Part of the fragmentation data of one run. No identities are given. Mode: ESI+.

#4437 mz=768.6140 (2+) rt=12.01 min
M/Z|Rel. Int.
86.0962|8.52
124.9996|3.45
184.0730|100.00
185.0767|4.05

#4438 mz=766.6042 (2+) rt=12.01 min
M/Z|Rel. Int.
86.0962|9.25
124.9995|3.02
184.0729|100.00
185.0767|6.52

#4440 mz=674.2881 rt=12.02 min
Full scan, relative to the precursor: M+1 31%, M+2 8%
M/Z|Rel. Int.
53.9121|23.61
309.0475|29.37
311.2579|78.27
674.2841|100.00

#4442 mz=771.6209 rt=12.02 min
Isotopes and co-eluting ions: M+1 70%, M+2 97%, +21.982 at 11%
M/Z|Rel. Int.
86.0963|7.54
124.9996|3.38
184.0731|100.00
185.0770|3.80

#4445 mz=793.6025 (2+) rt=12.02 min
M/Z|Rel. Int.
57.0700|3.21
69.0698|3.75
71.0854|3.63
81.0698|5.97
83.0855|4.62
86.0962|40.19
95.0854|5.18
97.1009|4.03
109.1007|3.38
124.9996|5.74
146.9814|90.14
184.0730|100.00
185.0761|6.37
588.5539|15.95
608.5542|4.12
610.5359|34.77
734.5289|10.47
793.5963|3.50

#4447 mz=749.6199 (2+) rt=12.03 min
M/Z|Rel. Int.
86.0963|8.96
95.0855|3.58
120.9659|13.06
124.9999|4.11
164.0079|10.41
184.0731|100.00
185.0767|4.64
608.4957|5.09
706.4756|5.77

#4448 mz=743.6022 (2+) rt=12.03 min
M/Z|Rel. Int.
86.0962|6.85
124.9994|3.31
184.0730|100.00
185.0770|6.88
602.5143|3.79

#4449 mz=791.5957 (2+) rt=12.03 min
M/Z|Rel. Int.
57.0700|4.95
60.0807|3.24
69.0698|3.71
71.0854|3.86
81.0696|4.28
83.0855|4.88
86.0963|42.55
95.0854|6.37
124.9997|3.45
146.9815|100.00
184.0731|83.64
185.0767|3.85
586.5486|17.49
606.5498|5.33
607.5194|3.18
608.5288|35.06
732.5176|9.38
791.5909|4.22

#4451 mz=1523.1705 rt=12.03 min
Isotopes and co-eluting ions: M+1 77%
M/Z|Rel. Int.
124.9995|5.59
184.0729|100.00

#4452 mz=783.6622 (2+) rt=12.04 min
M/Z|Rel. Int.
57.0699|3.26
86.0963|21.84
95.0854|3.27
124.9995|3.16
146.9815|47.75
147.9846|3.41
184.0731|100.00
185.0764|4.03
578.5219|8.45
600.5022|15.39
724.4915|4.34

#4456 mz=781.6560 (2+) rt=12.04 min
M/Z|Rel. Int.
86.0962|10.22
104.1068|5.20
124.9996|3.97
184.0731|100.00
185.0764|4.50

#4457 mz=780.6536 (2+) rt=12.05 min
M/Z|Rel. Int.
86.0963|8.76
104.1068|11.99
184.0731|100.00
185.0765|10.50

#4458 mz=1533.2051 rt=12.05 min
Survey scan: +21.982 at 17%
M/Z|Rel. Int.
124.9996|5.77
184.0730|100.00
185.0765|5.28

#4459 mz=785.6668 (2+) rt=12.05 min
M/Z|Rel. Int.
57.0699|3.52
71.0855|3.63
81.0697|3.48
83.0853|3.48
85.1009|3.34
86.0962|30.15
95.0854|6.56
97.1011|4.03
124.9996|3.70
146.9814|63.77
184.0730|100.00
185.0768|6.11
580.5274|11.19
602.5094|22.95
726.5016|5.08

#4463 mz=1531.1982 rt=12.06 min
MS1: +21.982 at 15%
M/Z|Rel. Int.
124.9996|6.06
184.0730|100.00
185.0766|4.48

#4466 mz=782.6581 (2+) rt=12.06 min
M/Z|Rel. Int.
57.0700|5.53
67.0541|4.57
69.0698|3.64
71.0728|3.14
71.0854|5.73
81.0699|4.72
83.0853|5.46
85.1012|4.37
86.0962|41.26
95.0853|6.35
109.1012|4.36
146.9815|100.00
184.0730|76.90
185.0767|8.18
467.2542|5.42
577.5165|19.58
599.4992|46.09
723.4924|9.99

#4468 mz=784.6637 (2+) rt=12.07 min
M/Z|Rel. Int.
86.0962|16.47
124.9994|3.13
146.9815|27.15
184.0731|100.00
185.0766|6.22
579.5238|3.55
601.5045|9.19

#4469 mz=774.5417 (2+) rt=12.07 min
M/Z|Rel. Int.
86.0962|8.66
124.9996|3.75
184.0731|100.00
185.0767|10.91

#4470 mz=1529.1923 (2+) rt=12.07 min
M/Z|Rel. Int.
124.9996|5.94
184.0730|100.00
185.0765|5.19

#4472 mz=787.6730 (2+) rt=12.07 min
M/Z|Rel. Int.
86.0963|17.10
124.9994|3.84
146.9815|29.54
184.0730|100.00
185.0773|4.10
582.5355|3.49
604.5161|8.80

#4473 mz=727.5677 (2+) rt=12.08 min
M/Z|Rel. Int.
57.0700|18.84
67.0541|29.00
69.0698|15.99
71.0853|12.74
79.0541|19.69
81.0698|32.54
83.0853|13.12
91.0540|24.30
93.0697|25.95
95.0853|29.59
97.1011|12.50
105.0698|12.38
107.0854|12.85
109.1012|15.38
119.0851|20.37
121.1010|17.71
132.0645|13.49
133.1009|12.98
203.1786|15.55
266.2841|29.42
364.2811|46.68
586.5485|100.00

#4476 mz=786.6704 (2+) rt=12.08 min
M/Z|Rel. Int.
57.0699|4.01
69.0699|3.52
81.0697|3.20
86.0963|28.32
87.0997|3.36
95.0851|3.77
124.9998|3.81
146.9814|71.53
184.0730|100.00
185.0767|11.34
581.5307|11.63
602.5085|4.04
603.5132|24.23
727.5061|7.29

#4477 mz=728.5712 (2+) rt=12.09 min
M/Z|Rel. Int.
57.0700|14.26
59.0767|6.61
67.0542|15.23
69.0698|15.58
71.0855|11.16
79.0540|7.17
81.0697|21.19
83.0854|15.73
85.1012|5.91
91.0541|8.74
93.0698|10.86
95.0853|25.39
97.1010|7.81
107.0852|8.16
109.1008|9.77
119.0850|11.46
121.1011|11.22
184.0733|9.46
267.2866|9.07
364.2888|12.29
365.2853|8.08
587.5511|100.00

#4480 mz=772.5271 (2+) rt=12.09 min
M/Z|Rel. Int.
86.0963|7.31
124.9997|3.59
184.0730|100.00
185.0766|7.87

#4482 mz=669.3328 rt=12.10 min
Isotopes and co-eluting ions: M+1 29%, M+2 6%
M/Z|Rel. Int.
57.0699|100.00
67.0540|36.89
69.0698|41.21
71.0854|65.82
81.0696|58.35
85.1013|47.36
95.0853|95.31
97.1011|31.67
109.1011|44.46
111.1169|42.02
340.0046|71.92
485.1101|34.89
647.1888|32.67

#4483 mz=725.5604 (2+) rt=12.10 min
M/Z|Rel. Int.
67.0542|39.06
69.0698|33.18
79.0541|28.08
81.0697|46.53
83.0853|21.92
91.0543|27.10
93.0697|32.18
95.0853|49.22
97.1011|20.84
105.0696|21.25
107.0851|20.53
109.1010|21.28
119.0854|31.10
121.1009|27.51
129.0546|17.81
266.2825|24.71
267.2859|23.49
361.2734|44.75
362.2760|50.78
364.2604|30.40
365.2625|23.52
584.5414|100.00

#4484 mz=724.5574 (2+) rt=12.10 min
M/Z|Rel. Int.
67.0542|43.02
69.0698|23.24
79.0541|28.30
81.0697|53.47
83.0853|19.85
91.0541|33.69
93.0696|38.26
95.0853|40.75
97.0645|15.16
105.0696|30.83
107.0853|22.53
109.1010|18.53
119.0851|36.16
121.1008|26.05
129.0543|16.28
133.1008|26.64
135.1164|17.90
203.1793|24.32
266.2832|45.53
361.2723|100.00
364.2603|50.44
583.5372|44.41

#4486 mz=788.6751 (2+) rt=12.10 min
M/Z|Rel. Int.
86.0962|26.51
95.0854|4.09
124.9995|4.57
146.9815|60.89
184.0731|100.00
185.0764|10.87
583.5369|9.36
605.5191|19.02
729.5070|3.88

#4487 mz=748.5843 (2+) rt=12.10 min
M/Z|Rel. Int.
86.0962|7.59
184.0731|100.00
185.0769|3.72

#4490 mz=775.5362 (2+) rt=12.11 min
M/Z|Rel. Int.
86.0963|9.17
124.9997|3.28
184.0731|100.00
185.0765|4.40

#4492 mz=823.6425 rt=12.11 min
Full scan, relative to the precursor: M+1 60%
M/Z|Rel. Int.
86.0962|7.71
124.9996|4.12
184.0730|100.00
185.0769|4.64

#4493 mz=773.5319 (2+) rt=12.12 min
M/Z|Rel. Int.
86.0962|8.17
124.9996|3.62
184.0731|100.00
185.0767|4.33

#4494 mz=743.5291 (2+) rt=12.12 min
M/Z|Rel. Int.
57.0700|3.19
86.0961|8.00
95.0854|3.15
120.9659|20.81
164.0079|25.73
184.0730|100.00
185.0769|4.95
580.5285|10.89
602.5097|12.29
602.5992|4.30

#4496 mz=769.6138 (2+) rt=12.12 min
M/Z|Rel. Int.
86.0963|7.97
124.9996|3.66
184.0731|100.00
185.0765|5.48

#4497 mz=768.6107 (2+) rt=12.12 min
M/Z|Rel. Int.
86.0962|7.71
124.9997|4.30
184.0730|100.00
185.0764|4.36

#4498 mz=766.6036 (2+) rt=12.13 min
M/Z|Rel. Int.
86.0962|7.18
124.9998|3.63
184.0730|100.00
185.0765|5.96

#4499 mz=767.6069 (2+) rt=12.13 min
M/Z|Rel. Int.
86.0963|6.85
184.0730|100.00
185.0769|5.96

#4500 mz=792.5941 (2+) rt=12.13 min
M/Z|Rel. Int.
86.0963|17.07
146.9815|28.22
184.0731|100.00
185.0763|7.00
587.5560|5.12
609.5339|10.52

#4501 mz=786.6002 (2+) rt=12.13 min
M/Z|Rel. Int.
86.0962|10.85
124.9995|3.74
146.9815|9.47
184.0730|100.00
603.5135|3.59

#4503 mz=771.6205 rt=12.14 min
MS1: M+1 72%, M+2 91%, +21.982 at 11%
M/Z|Rel. Int.
86.0962|7.82
124.9995|3.27
184.0730|100.00
185.0766|3.70

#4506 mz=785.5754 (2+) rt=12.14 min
M/Z|Rel. Int.
57.0700|4.21
71.0853|3.42
81.0697|6.35
83.0853|3.97
86.0963|43.63
95.0852|8.69
97.1012|3.25
109.1012|3.81
124.9997|5.05
146.9816|100.00
184.0732|94.38
185.0764|6.38
444.2478|3.07
580.5295|18.38
602.5092|39.60
726.5021|9.71
785.5761|3.98

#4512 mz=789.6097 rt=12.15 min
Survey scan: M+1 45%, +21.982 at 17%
M/Z|Rel. Int.
86.0962|8.23
124.9996|3.72
184.0731|100.00

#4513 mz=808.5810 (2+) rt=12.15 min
M/Z|Rel. Int.
67.0542|4.35
69.0698|4.99
81.0698|5.85
83.0853|7.00
86.0962|32.20
95.0854|9.38
97.1008|3.98
109.1008|4.61
121.1011|3.85
146.9815|100.00
184.0732|20.58
467.2504|5.80
603.5335|16.77
625.5146|42.48
749.4980|6.94

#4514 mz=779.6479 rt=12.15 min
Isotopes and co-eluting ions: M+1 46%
M/Z|Rel. Int.
86.0963|8.82
184.0730|100.00
185.0771|4.58

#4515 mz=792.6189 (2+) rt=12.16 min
M/Z|Rel. Int.
86.0962|10.74
124.9997|4.15
146.9815|9.94
184.0730|100.00
185.0766|11.57
609.5339|3.74

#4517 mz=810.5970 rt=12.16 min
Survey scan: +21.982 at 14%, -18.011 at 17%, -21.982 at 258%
M/Z|Rel. Int.
86.0962|13.94
124.9994|4.34
146.9814|12.78
184.0730|100.00
627.5230|5.00

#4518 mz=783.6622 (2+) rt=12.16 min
M/Z|Rel. Int.
86.0962|20.21
95.0853|3.99
124.9996|3.96
146.9814|48.90
184.0730|100.00
185.0763|3.61
578.5214|7.96
600.5015|16.92
724.4933|5.06

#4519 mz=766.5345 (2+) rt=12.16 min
M/Z|Rel. Int.
86.0963|7.32
120.9659|5.48
124.9997|3.15
164.0081|5.68
184.0731|100.00
185.0765|7.21

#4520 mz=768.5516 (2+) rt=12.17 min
M/Z|Rel. Int.
86.0962|6.96
184.0731|100.00
185.0767|3.40
627.5304|3.07

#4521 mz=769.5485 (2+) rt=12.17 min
M/Z|Rel. Int.
86.0962|7.66
120.9657|3.70
164.0079|3.79
184.0731|100.00
185.0768|4.17
628.5264|3.10

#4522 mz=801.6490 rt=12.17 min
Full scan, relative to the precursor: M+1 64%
M/Z|Rel. Int.
86.0962|9.91
124.9995|3.75
146.9816|3.42
184.0731|100.00
185.0764|3.81

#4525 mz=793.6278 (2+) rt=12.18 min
M/Z|Rel. Int.
86.0962|10.63
124.9994|3.84
146.9816|9.45
184.0731|100.00
185.0765|11.10
186.0776|4.45
610.5373|3.31
652.5323|3.56

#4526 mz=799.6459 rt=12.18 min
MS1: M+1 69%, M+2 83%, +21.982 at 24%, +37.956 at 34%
M/Z|Rel. Int.
86.0963|9.25
124.9997|3.68
184.0731|100.00
185.0767|4.64

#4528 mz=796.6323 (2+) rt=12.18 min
M/Z|Rel. Int.
86.0963|10.89
124.9996|3.74
146.9815|5.10
184.0731|100.00
185.0766|8.40

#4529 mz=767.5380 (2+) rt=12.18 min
M/Z|Rel. Int.
86.0962|7.44
120.9657|6.36
124.9993|3.58
164.0080|5.82
184.0729|100.00
185.0764|6.78

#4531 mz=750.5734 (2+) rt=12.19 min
M/Z|Rel. Int.
67.0542|47.83
69.0698|35.74
79.0541|32.35
81.0697|55.47
83.0851|21.75
91.0541|34.03
93.0697|44.36
95.0854|57.86
105.0697|26.00
107.0852|26.98
109.1010|26.83
119.0853|34.23
121.1011|28.47
129.0545|22.18
131.0853|18.54
133.1011|26.78
184.0732|49.78
203.1786|23.69
292.2990|34.08
361.2728|100.00
390.2759|53.66
609.5534|74.66

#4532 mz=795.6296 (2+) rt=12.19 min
M/Z|Rel. Int.
86.0963|8.87
124.9994|3.55
146.9817|4.59
184.0730|100.00
185.0767|7.02
654.5435|5.52

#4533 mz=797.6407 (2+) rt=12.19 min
M/Z|Rel. Int.
86.0962|9.11
124.9997|3.61
184.0731|100.00
185.0770|3.17

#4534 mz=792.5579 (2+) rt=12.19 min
M/Z|Rel. Int.
86.0963|9.09
124.9996|4.57
184.0731|100.00
185.0767|14.15
186.0775|3.52
651.5335|4.03

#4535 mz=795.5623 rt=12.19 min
M/Z|Rel. Int.
86.0963|9.58
124.9996|4.06
146.9815|4.68
184.0731|100.00
185.0767|6.28
654.5432|5.64

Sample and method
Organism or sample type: Homo sapiens
MS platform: Thermo Q Exactive Orbitrap
This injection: method: reversed phase C18, positive mode; genotype: wild type; strain: A549; material: lung cancer cells; time: 24 hours; chromatography: Reversed phase; Phenomenex Kinetex C18 (150 x 2.1mm,2.6um)
Data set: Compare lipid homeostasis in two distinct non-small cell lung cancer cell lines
